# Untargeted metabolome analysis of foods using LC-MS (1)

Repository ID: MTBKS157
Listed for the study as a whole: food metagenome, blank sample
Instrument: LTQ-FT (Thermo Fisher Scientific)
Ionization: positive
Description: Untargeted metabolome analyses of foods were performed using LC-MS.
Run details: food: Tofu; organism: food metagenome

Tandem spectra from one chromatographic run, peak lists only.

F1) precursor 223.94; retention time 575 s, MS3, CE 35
182.921 (100), 200.742 (20)

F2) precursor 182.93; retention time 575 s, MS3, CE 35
155.040 (100)

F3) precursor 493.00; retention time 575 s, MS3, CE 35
418.973 (100), 436.892 (18), 379.060 (11), 465.088 (6), 419.973 (6)

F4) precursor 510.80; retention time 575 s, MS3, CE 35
492.948 (100)

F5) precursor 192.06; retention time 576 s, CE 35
150.885 (100), 156.048 (33), 83.935 (33), 163.854 (31), 135.856 (30), 179.824 (18), 147.982 (13)

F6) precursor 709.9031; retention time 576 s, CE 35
665.630 (100), 370.433 (78), 585.203 (44), 597.732 (43), 608.170 (42), 599.173 (36), 683.505 (15), 684.755 (13)

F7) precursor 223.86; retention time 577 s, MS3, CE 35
182.881 (100), 200.882 (25)

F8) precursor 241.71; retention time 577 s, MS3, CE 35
223.914 (100)

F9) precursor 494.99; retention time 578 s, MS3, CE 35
421.006 (100), 438.954 (52), 381.107 (36), 457.906 (18), 421.931 (17), 461.863 (4)

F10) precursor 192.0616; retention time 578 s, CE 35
150.870 (100), 163.856 (13), 156.098 (5)

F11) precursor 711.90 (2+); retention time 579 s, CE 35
697.692 (100), 665.151 (75), 598.001 (68), 639.425 (55), 638.771 (48), 607.911 (43), 595.551 (41), 596.987 (32), 679.470 (26), 666.052 (26)

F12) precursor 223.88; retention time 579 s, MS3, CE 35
182.893 (100), 200.882 (26)

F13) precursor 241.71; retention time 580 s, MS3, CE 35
223.944 (100)

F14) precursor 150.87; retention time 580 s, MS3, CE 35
109.760 (100)

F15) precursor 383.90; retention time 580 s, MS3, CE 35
338.086 (100), 356.010 (35), 373.709 (6)

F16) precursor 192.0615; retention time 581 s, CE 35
150.855 (100), 136.129 (17)

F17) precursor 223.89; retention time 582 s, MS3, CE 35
182.901 (100), 200.796 (25)

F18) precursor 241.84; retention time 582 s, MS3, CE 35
223.918 (100), 214.683 (6)

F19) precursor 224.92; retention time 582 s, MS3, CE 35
183.900 (100), 201.811 (24), 182.893 (9)

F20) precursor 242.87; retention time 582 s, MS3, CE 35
225.012 (100), 165.180 (8)

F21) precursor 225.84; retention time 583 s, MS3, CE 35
184.908 (100), 202.781 (27), 184.039 (5)

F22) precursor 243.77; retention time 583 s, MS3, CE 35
225.804 (100)

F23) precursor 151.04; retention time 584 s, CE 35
109.827 (100), 127.855 (9)

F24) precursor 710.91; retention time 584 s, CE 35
664.197 (100), 596.770 (74), 683.182 (42), 477.769 (41), 594.113 (40), 610.922 (38), 665.047 (38), 683.905 (38), 639.064 (38), 533.004 (33)

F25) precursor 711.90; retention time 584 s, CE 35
319.018 (100), 666.233 (85), 597.449 (38), 389.137 (38), 494.922 (31), 566.047 (16)

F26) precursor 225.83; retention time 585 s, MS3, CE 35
184.906 (100), 202.846 (24), 184.258 (8)

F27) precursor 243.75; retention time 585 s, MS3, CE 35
226.014 (100)

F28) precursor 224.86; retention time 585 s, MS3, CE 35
183.956 (100), 201.890 (22), 183.039 (16)

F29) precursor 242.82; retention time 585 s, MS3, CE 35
224.801 (100)

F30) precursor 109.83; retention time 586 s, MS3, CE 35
65.911 (100), 82.011 (35), 68.816 (7)
